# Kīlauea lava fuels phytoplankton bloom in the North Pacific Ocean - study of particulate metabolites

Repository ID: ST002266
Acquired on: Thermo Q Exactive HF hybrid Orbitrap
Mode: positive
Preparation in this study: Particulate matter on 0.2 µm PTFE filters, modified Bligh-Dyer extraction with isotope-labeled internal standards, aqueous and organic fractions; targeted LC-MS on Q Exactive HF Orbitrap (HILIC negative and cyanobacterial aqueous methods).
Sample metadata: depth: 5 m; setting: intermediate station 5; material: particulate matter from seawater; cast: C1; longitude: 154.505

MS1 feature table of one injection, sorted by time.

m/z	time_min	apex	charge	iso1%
156.9905	9.29	1.5e5	-	-
244.2634	9.29	8.1e4	-	-
102.0259	9.30	5.1e4	-	-
415.2114	9.30	3.7e4	-	-
200.9723	9.30	3.5e4	-	-
209.0766	9.31	1.1e5	-	-
98.9846	9.31	7.4e4	-	-
111.0205	9.31	4.4e5	-	-
102.5328	9.31	3.8e5	-	-
111.5221	9.33	5.4e4	-	-
269.2110	9.33	4.0e4	-	-
156.9906	9.33	1.7e5	-	-
102.0917	9.33	8.2e4	-	-
197.0200	9.34	5.5e4	-	-
146.5185	9.34	4.1e4	-	-
111.0205	9.34	4.8e5	-	-
321.2423	9.34	3.6e4	-	-
174.0335	9.35	9.2e4	-	-
254.2477	9.36	9.3e4	-	-
200.2372	9.36	4.4e4	-	-
227.2005	9.36	3.4e4	-	-
188.5633	9.37	1.9e5	-	-
102.0429	9.37	3.7e4	-	-
111.5221	9.37	5.4e4	-	-
226.1802	9.37	4.1e4	-	-
111.0205	9.38	4.4e5	-	-
102.0916	9.38	9.6e4	-	-
288.2895	9.38	4.5e4	-	-
396.9567	9.38	3.8e4	-	-
156.9906	9.39	1.7e5	-	-
243.1954	9.39	7.6e4	-	-
95.0496	9.40	1.8e5	-	-
102.0419	9.42	6.5e4	-	-
122.5362	9.42	3.3e4	-	-
111.0205	9.43	4.2e5	-	-
156.9905	9.43	1.7e5	-	-
209.0766	9.43	8.9e4	-	-
318.3002	9.43	3.5e4	-	-
103.9559	9.43	2.1e5	-	-
102.0916	9.44	8.5e4	-	-
